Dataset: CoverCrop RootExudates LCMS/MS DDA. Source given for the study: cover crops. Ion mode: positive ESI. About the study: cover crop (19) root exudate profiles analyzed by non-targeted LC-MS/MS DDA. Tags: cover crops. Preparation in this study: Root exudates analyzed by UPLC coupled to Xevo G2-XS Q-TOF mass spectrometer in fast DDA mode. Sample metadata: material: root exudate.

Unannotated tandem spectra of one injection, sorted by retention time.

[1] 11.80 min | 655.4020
15-100%:
641.8052; 634.4041; 628.2673; 623.7581; 622.4122; 615.3578; 610.3981; 543.3503; 526.6976; 504.3355; 500.4295; 430.9686; 388.3209; 382.0934; 362.9780; 355.2191; 285.2663; 275.1491; 160.0806; 133.0866; 73.0635; 71.0882

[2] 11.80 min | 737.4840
15-100%:
737.4821
0-15%:
715.0637; 688.9439; 675.3698; 674.1210; 645.4103; 564.1184; 562.3650; 553.0536; 529.0012; 527.5121; 515.9222; 473.8018; 455.9469; 408.9489; 368.7686; 349.2660; 306.2176; 183.0945; 157.1216; 117.0927; 89.0653

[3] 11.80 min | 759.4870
15-100%:
759.4938
0-15%:
718.2738; 713.5416; 712.7682; 710.9420; 702.9266; 662.0777; 630.2483; 588.1522; 574.4836; 523.1535; 461.9052; 455.1991; 432.1070; 421.2348; 374.1709; 337.2465; 291.2160; 201.1210; 187.1072; 182.0958; 98.9845

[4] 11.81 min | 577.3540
15-100%:
566.4750; 559.4036; 546.4758; 543.1423; 510.5635; 489.3096; 451.2417; 446.8553; 435.9955; 430.9177; 403.1563; 387.9750; 270.9874; 266.0779; 264.1313; 257.0037; 251.1060; 210.1541; 122.1186

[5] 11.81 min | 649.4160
15-100%:
631.7136; 631.4431; 621.3867; 608.1924; 605.0967; 590.3030; 585.3704; 581.3879; 568.9977; 568.0376; 556.3428; 543.4261; 540.8668; 517.4230; 502.2595; 482.2438; 428.3113; 389.2562; 252.1608; 244.0190; 231.0969; 177.1092

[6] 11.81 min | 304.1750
15-100%:
304.1747; 302.1818; 263.1505; 261.1404; 260.1463; 251.1094; 248.1504; 247.1566; 246.1305; 232.1110; 222.1361; 217.0479; 208.1130; 194.0892; 193.1075; 192.1002; 175.1156; 161.0110; 150.0402; 133.0591; 105.0717; 80.9517

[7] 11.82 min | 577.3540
15-100%:
577.3553
0-15%:
546.0956; 537.3805; 532.3140; 497.1378; 496.4693; 435.2623; 430.2219; 395.2261; 391.2475; 389.1975; 383.1719; 368.3120; 367.1248; 367.1125; 236.1684; 216.1299; 177.0593; 164.0021; 162.9947; 96.0445; 80.9511

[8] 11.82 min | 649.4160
15-100%:
635.3977; 610.4203; 609.4336; 609.3329; 608.3275; 565.3898; 538.0255; 510.8571; 488.6667; 481.3176; 457.7998; 453.1730; 451.8636; 451.2817; 442.5408; 434.1995; 426.3907; 352.2007; 299.1236; 245.0773; 226.9535; 155.0672

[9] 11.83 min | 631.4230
15-100%:
610.6174; 591.3761; 590.1919; 527.2103; 514.8525; 508.9872; 479.8755; 478.6661; 451.3849; 441.0527; 440.9216; 439.2107; 412.3235; 409.1627; 365.3042; 339.1246; 280.2452; 205.1407; 185.1080; 156.0406; 117.0624; 89.0623

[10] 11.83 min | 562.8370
15-100%:
559.0560; 546.0513; 544.4221; 526.3701; 520.4337; 479.1515; 443.3130; 380.3518; 361.2296; 305.0508; 291.1538; 233.1849; 225.8763; 215.0725; 205.1506; 204.0783; 187.1119; 176.1314; 169.1829; 159.1385; 117.0852; 83.0884

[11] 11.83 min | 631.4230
15-100%:
631.4298; 575.5652; 193.1674
0-15%:
598.9032; 596.3614; 590.9341; 587.6573; 563.1507; 541.3517; 514.0703; 498.2982; 459.3776; 447.3534; 434.8317; 404.7428; 225.0925; 203.0697; 190.1164; 179.1081; 139.1136; 107.9667; 100.1102

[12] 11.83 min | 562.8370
15-100%:
562.8353; 544.3892; 526.3145; 524.8876; 523.3561; 487.2609; 422.3120; 395.1428; 394.2804; 385.3606; 375.2970; 365.2965; 302.0870; 281.1790; 278.2072; 241.0834; 204.1803; 175.1427; 165.1048; 95.0875; 95.0824; 89.0590

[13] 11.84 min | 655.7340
15-100%:
619.4850; 619.4222; 611.2647; 609.3940; 589.3067; 577.8099; 576.2598; 575.1650; 567.3156; 555.3534; 466.4470; 409.7945; 399.2754; 369.7980; 359.1512; 313.2753; 313.1219; 299.2529; 269.1461; 189.0116; 147.0975; 100.1102

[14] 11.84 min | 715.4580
15-100%:
680.0474; 657.4622; 653.2040; 644.4167; 614.9864; 591.3597; 575.5146; 575.4893; 575.3774; 558.2090; 538.8864; 428.2412; 417.2609; 409.4934; 389.0737; 384.8169; 369.7213; 290.1748; 285.1599; 201.1133; 120.0789; 89.0621

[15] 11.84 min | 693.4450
15-100%:
693.4551
0-15%:
691.8593; 671.0857; 651.8943; 650.4361; 649.0164; 643.0421; 612.9600; 595.4777; 573.0997; 565.0414; 562.1354; 554.3770; 553.4609; 551.4983; 543.6900; 486.0428; 365.0561; 291.9294; 283.1801; 232.9828; 189.1688

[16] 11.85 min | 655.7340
15-100%:
655.7341; 173.1414
0-15%:
652.9639; 619.5656; 616.3167; 575.4089; 566.2127; 563.3960; 551.7336; 541.4623; 511.1010; 486.5813; 311.2975; 301.9755; 301.0675; 298.2009; 289.2022; 279.2101; 173.1213; 172.1095; 145.1038; 117.0996

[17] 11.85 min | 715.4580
15-100%:
676.9557; 675.3964; 671.0918; 670.4627; 666.9172; 663.6332; 641.4062; 616.7958; 607.1930; 555.1476; 553.2980; 532.4063; 529.5643; 517.9535; 497.7319; 469.3650; 427.2241; 369.2442; 291.2289; 175.1333; 166.1265; 117.0864

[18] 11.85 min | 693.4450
15-100%:
693.4537
0-15%:
655.4097; 654.1115; 649.3253; 647.4811; 620.4247; 578.0403; 571.0751; 552.5171; 535.0080; 486.3722; 480.2883; 420.9895; 416.3635; 410.3116; 350.9193; 333.2604; 316.9589; 291.2075; 226.9439; 223.1075; 179.1008

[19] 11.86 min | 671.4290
15-100%:
658.8523; 630.8624; 586.9673; 555.3550; 554.8618; 553.3975; 529.3683; 516.7475; 502.4630; 404.1477; 394.3277; 388.1715; 371.2355; 278.0129; 273.1284; 233.1756; 213.2067; 183.1701; 181.1217; 172.1102; 117.0945; 117.0868

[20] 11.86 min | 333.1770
15-100%:
316.2323; 315.1677; 313.1999; 263.2260; 258.0945; 231.0888; 214.1583; 209.1169; 201.0862; 191.1390; 189.0712; 178.8809; 176.0575; 174.9798; 165.1633; 162.0534; 155.1296; 140.1112; 121.1019; 119.0843; 95.0898; 81.0683

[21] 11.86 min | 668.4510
15-100%:
651.9259; 627.9202; 620.3959; 603.4136; 600.3561; 582.3812; 512.8002; 508.9348; 503.3353; 462.9099; 455.2835; 419.0608; 401.4211; 357.2234; 313.2117; 292.2151; 283.2672; 224.0933; 210.1578; 210.1156; 196.9695; 129.0609

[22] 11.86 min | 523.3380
15-100%:
486.3959; 478.3667; 442.8027; 441.7993; 379.2318; 246.2031; 239.1573; 211.0949
0-15%:
483.0392; 482.3139; 482.2771; 480.5197; 384.1799; 324.2093; 267.1215; 267.1128; 246.1413; 222.0874; 147.0681; 124.0812; 122.0564; 121.9538

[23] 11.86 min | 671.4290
15-100%:
655.4442; 641.4620; 629.3000; 581.8497; 529.0527; 510.6555; 506.4052; 465.3936; 459.2827; 457.9326; 455.8937; 455.7083; 392.3246; 325.2076; 315.3061; 303.2838; 303.1428; 251.8920; 177.1194; 150.1037; 133.0833; 127.1078

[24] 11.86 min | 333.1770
15-100%:
319.2211; 316.2277; 293.1941; 293.1276; 275.1616; 246.1491; 240.2689; 234.0521; 217.1112; 201.1025; 193.1326; 189.0721; 183.1190; 169.0962; 168.1494; 163.1473; 162.0532; 162.0433; 161.0408; 121.1012; 97.1000; 69.0295

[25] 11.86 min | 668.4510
15-100%:
659.4061; 623.4077; 604.4269; 563.0568; 533.2405; 522.3715; 520.2587; 511.8414; 495.4911; 370.2263; 367.3349; 335.0862; 294.1889; 287.2656; 273.1844; 233.1841; 219.0221; 201.1279; 187.1234; 186.1213; 171.1219; 133.0997

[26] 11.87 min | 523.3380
15-100%:
523.3307; 225.0674; 223.0701; 211.0882; 177.1663; 101.0599
0-15%:
465.1392; 461.3641; 370.8654; 311.3012; 267.1252; 239.9074; 235.0090; 229.1221; 227.0570; 213.1529; 212.1083; 211.1001; 209.0275; 200.0720; 147.0673; 88.0769

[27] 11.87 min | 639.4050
15-100%:
579.3696; 446.2619; 283.2621; 261.2359; 255.2319; 239.1591; 97.0328
0-15%:
622.4681; 621.1221; 611.9073; 599.3499; 599.2420; 589.3474; 578.3737; 553.2906; 529.9327; 339.1184; 328.7144; 241.1269; 222.1478; 199.0985; 186.1166

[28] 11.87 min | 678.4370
15-100%:
660.6710; 656.3981; 655.7449; 620.4283; 615.7519; 608.3200; 592.0203; 576.3387; 571.9299; 511.2937; 508.3441; 493.9216; 484.1789; 434.8301; 394.2109; 384.9293; 367.0644; 319.2289; 215.1563; 207.1108; 184.0879; 115.0771

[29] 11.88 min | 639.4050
15-100%:
639.4067; 283.2625
0-15%:
593.2656; 592.7597; 546.3519; 524.3465; 483.1898; 475.3104; 472.9710; 468.1763; 461.2932; 446.1338; 353.0368; 317.2089; 310.0903; 286.3103; 253.0528; 248.8165; 228.1342; 196.1180; 163.1485; 133.0929

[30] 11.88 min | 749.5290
15-100%:
735.2631; 715.9701; 670.5241; 657.3444; 657.0488; 638.3891; 606.6993; 532.9185; 529.0068; 524.4083; 477.7922; 471.3419; 454.7819; 433.2193; 422.8570; 411.3158; 377.1953; 366.1284; 363.2040; 331.2043; 252.1915; 154.1602
